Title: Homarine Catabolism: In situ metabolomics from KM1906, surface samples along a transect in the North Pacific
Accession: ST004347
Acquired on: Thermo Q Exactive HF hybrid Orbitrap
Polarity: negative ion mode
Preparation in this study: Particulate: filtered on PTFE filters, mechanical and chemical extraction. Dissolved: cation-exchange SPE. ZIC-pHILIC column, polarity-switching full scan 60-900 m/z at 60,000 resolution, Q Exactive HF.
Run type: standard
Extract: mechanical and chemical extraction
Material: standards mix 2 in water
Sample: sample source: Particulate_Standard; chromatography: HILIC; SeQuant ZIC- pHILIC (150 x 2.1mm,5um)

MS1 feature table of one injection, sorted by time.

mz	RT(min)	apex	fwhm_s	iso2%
292.192	4.49	7.2e4	14	-
336.899	4.49	6.8e4	11	-
135.043	4.50	2.3e5	37	-
212.236	4.50	9.7e4	16	-
68.013	4.50	7.6e4	6	-
249.970	4.50	7.3e4	10	-
355.025	4.52	1.6e5	26	-
82.029	4.52	1.2e5	7	-
328.064	4.52	7.4e4	10	-
267.093	4.54	9.7e4	27	-
241.217	4.54	9.2e4	64	-
455.097	4.55	1.3e5	4	-
114.935	4.57	2.7e5	4	-
61.998	4.58	2.0e5	24	-
168.021	4.60	1.9e5	22	-
533.186	4.62	1.3e5	20	-
187.999	4.63	3.0e5	36	-
288.071	4.65	2.5e5	36	-
433.115	4.65	1.6e5	17	-
106.980	4.65	8.6e4	28	-
448.040	4.65	7.9e4	18	-
265.157	4.65	5.7e4	10	-
167.016	4.69	1.5e5	21	-
339.983	4.71	3.1e5	28	-
329.085	4.72	2.4e5	26	-
117.928	4.72	9.2e4	26	-
337.331	4.72	9.0e4	29	-
87.008	4.74	6.0e4	16	-
141.000	4.75	3.0e5	131	-
93.019	4.75	1.9e5	3	-
212.133	4.75	1.7e5	47	-
112.998	4.75	1.2e5	19	-
157.007	4.75	9.6e4	11	-
138.940	4.75	6.9e4	18	-
417.960	4.77	2.7e5	28	-
212.017	4.77	1.7e5	90	-
201.112	4.77	7.4e4	13	-
238.127	4.77	6.9e4	12	-
120.056	4.78	3.3e5	6	-
121.051	4.78	3.0e5	6	-
130.040	4.78	2.3e5	12	-
146.024	4.78	1.1e5	52	-
148.112	4.78	1.1e5	37	-
339.904	4.78	1.0e5	15	-
65.013	4.81	4.1e5	6	-
91.029	4.81	3.9e5	5	-
92.024	4.81	3.8e5	11	-
145.051	4.81	3.5e5	10	-
163.062	4.81	2.8e5	9	-
159.066	4.81	1.8e5	16	-
93.019	4.81	1.5e5	8	-
136.051	4.81	1.5e5	10	-
122.035	4.81	1.3e5	6	-
228.069	4.83	8.0e4	27	-
114.935	4.84	2.9e5	17	-
248.080	4.84	9.6e4	5	-
117.055	4.86	3.3e5	35	-
101.060	4.86	3.1e5	32	-
167.057	4.86	1.0e5	7	-
198.954	4.86	7.5e4	16	-
283.637	4.86	7.5e4	5	-
82.040	4.89	4.0e5	8	-
68.013	4.89	2.1e5	18	-
169.097	4.89	7.9e4	16	-
124.009	4.89	6.7e4	9	-
215.082	4.90	8.6e4	6	-
123.901	4.92	1.2e5	32	-
170.996	4.92	9.3e4	9	-
100.970	4.94	1.8e5	12	-
211.913	4.94	1.7e5	17	-
101.076	4.94	1.0e5	10	-
249.970	4.95	7.1e4	5	-
61.017	4.97	2.7e5	7	-
212.239	4.97	1.4e5	9	-
208.934	4.97	9.5e4	7	-
206.163	4.98	1.1e5	9	-
241.217	4.98	9.7e4	17	-
124.009	4.98	6.8e4	8	-
154.086	5.00	2.0e5	12	-
101.004	5.03	2.0e5	14	-
326.188	5.03	7.7e4	8	-
98.024	5.04	1.6e5	43	-
143.070	5.04	1.5e5	49	-
72.992	5.04	9.8e4	34	-
99.008	5.04	8.5e4	13	-
187.061	5.07	3.8e5	44	-
139.937	5.07	1.9e5	50	-
437.086	5.07	1.6e5	39	-
117.928	5.07	1.1e5	19	-
122.966	5.07	9.3e4	6	-
174.954	5.07	6.7e4	10	-
63.961	5.09	7.8e4	28	-
94.029	5.10	8.8e4	56	-
114.935	5.12	3.5e5	14	-
61.998	5.12	2.3e5	6	-
101.286	5.12	1.8e5	14	-
339.200	5.12	1.5e5	49	-
194.939	5.12	1.5e5	25	-
132.056	5.13	2.6e5	6	-
82.029	5.13	1.9e5	15	-
